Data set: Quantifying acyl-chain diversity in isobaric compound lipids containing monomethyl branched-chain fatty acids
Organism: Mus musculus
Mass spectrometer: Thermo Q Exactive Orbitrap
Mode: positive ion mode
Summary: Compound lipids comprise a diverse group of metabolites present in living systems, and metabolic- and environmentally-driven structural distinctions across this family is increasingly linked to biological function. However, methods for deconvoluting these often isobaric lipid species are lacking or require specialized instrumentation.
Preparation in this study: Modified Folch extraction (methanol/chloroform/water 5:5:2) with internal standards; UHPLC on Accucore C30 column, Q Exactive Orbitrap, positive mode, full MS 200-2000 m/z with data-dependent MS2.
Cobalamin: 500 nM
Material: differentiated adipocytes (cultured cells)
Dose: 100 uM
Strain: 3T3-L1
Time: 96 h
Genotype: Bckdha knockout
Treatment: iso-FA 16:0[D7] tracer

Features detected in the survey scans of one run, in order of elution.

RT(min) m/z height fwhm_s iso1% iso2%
28.58 673.589 7.4e5 6 52 14
28.63 895.896 3.8e5 7 60 27
28.66 939.835 3.3e5 22 - -
28.70 794.723 7.3e5 3 - -
28.70 818.723 7.2e5 3 54 -
28.70 874.785 5.6e5 3 62 -
28.71 822.754 2.6e6 3 - -
28.71 820.739 2.1e6 3 - -
28.71 846.755 7.9e5 3 62 -
28.71 792.707 4.6e5 3 - -
28.71 828.786 3.4e5 2 - -
28.76 934.880 2.3e6 21 65 27
28.84 908.864 2.1e6 9 64 21
28.85 820.738 3.1e6 2 57 -
28.85 848.770 2.9e6 2 64 -
28.85 850.785 2.6e6 2 54 -
28.85 829.798 1.7e6 2 62 -
28.85 876.801 1.3e6 2 61 -
28.85 846.754 1.3e6 2 55 -
28.85 857.829 1.3e6 2 49 20
28.85 818.723 1.1e6 2 64 -
28.85 794.723 1.0e6 2 48 -
28.85 827.782 9.9e5 2 60 -
28.85 855.814 9.5e5 2 61 -
28.85 831.812 9.0e5 2 51 -
28.85 874.786 7.2e5 2 57 -
28.85 792.707 7.1e5 2 43 -
28.85 796.737 5.8e5 2 52 -
28.85 834.754 4.4e5 2 55 -
28.85 836.770 3.9e5 5 52 -
28.85 904.830 3.8e5 2 - -
28.85 883.846 3.6e5 2 55 -
28.85 801.767 3.4e5 2 46 -
28.85 838.856 3.3e5 2 49 -
28.85 902.817 3.2e5 2 61 -
28.85 879.819 3.1e5 2 60 -
28.85 853.801 2.9e5 2 47 -
28.88 888.853 7.1e5 7 73 34
28.88 369.351 3.1e6 5 31 4
28.91 899.913 3.4e5 9 - -
28.93 822.754 3.0e6 2 53 -
28.93 820.738 2.5e6 2 55 -
28.93 848.770 2.5e6 2 52 -
28.93 850.785 1.9e6 2 58 21
28.93 829.798 1.4e6 2 57 -
28.93 846.754 9.8e5 2 60 -
28.93 857.829 9.2e5 2 57 26
28.93 876.801 9.1e5 3 62 -
28.93 818.724 9.1e5 2 54 -
28.93 794.723 8.0e5 2 51 -
28.93 827.782 7.7e5 2 60 -
28.93 855.814 7.4e5 2 59 -
28.93 874.786 6.0e5 2 64 -
28.93 792.707 5.5e5 2 47 -
28.93 796.738 4.3e5 2 58 -
28.93 836.770 3.4e5 2 57 -
28.93 834.757 3.2e5 2 49 -
28.93 862.785 3.0e5 4 50 -
28.93 801.767 3.0e5 2 - -
28.95 834.827 2.0e6 8 60 26
29.00 918.885 3.8e5 11 69 -
29.04 822.754 2.5e6 5 52 -
29.04 848.770 1.9e6 5 58 -
29.04 820.739 1.9e6 5 53 -
29.04 850.785 1.7e6 5 49 24
29.04 824.768 1.2e6 4 46 -
29.04 829.798 1.1e6 5 58 -
29.04 876.801 8.8e5 4 52 -
29.04 857.829 8.1e5 4 52 25
29.04 846.754 8.0e5 5 52 -
29.04 827.782 6.3e5 4 58 -
29.04 818.723 6.2e5 5 65 -
29.04 855.814 5.6e5 4 58 -
29.04 831.812 5.4e5 3 50 -
29.04 794.723 5.4e5 5 68 -
29.04 874.786 5.1e5 4 62 -
29.04 792.707 3.8e5 5 67 -
29.04 796.737 3.7e5 5 - -
29.04 834.755 3.2e5 5 - -
29.11 928.918 3.3e5 7 75 -
29.18 893.873 3.9e5 12 29 -
29.20 892.869 6.5e5 12 - -
29.24 988.926 6.1e5 9 71 29
29.29 969.954 4.4e5 7 66 26
29.34 822.754 1.9e6 3 56 -
29.34 848.770 1.6e6 4 54 -
29.34 820.739 1.5e6 3 59 -
29.34 850.785 1.3e6 3 58 29
29.34 824.768 9.6e5 3 50 16
29.34 829.798 8.6e5 4 55 -
29.34 876.801 7.0e5 3 59 -
29.34 857.829 6.4e5 3 55 23
29.34 846.754 5.9e5 3 68 -
29.34 818.723 5.5e5 4 54 -
29.34 794.723 4.9e5 3 54 -
29.34 855.814 4.8e5 3 64 -
29.34 827.782 4.7e5 4 58 -
29.34 831.812 4.2e5 3 53 15
29.34 874.785 3.8e5 3 64 -
29.34 792.707 3.6e5 4 57 -
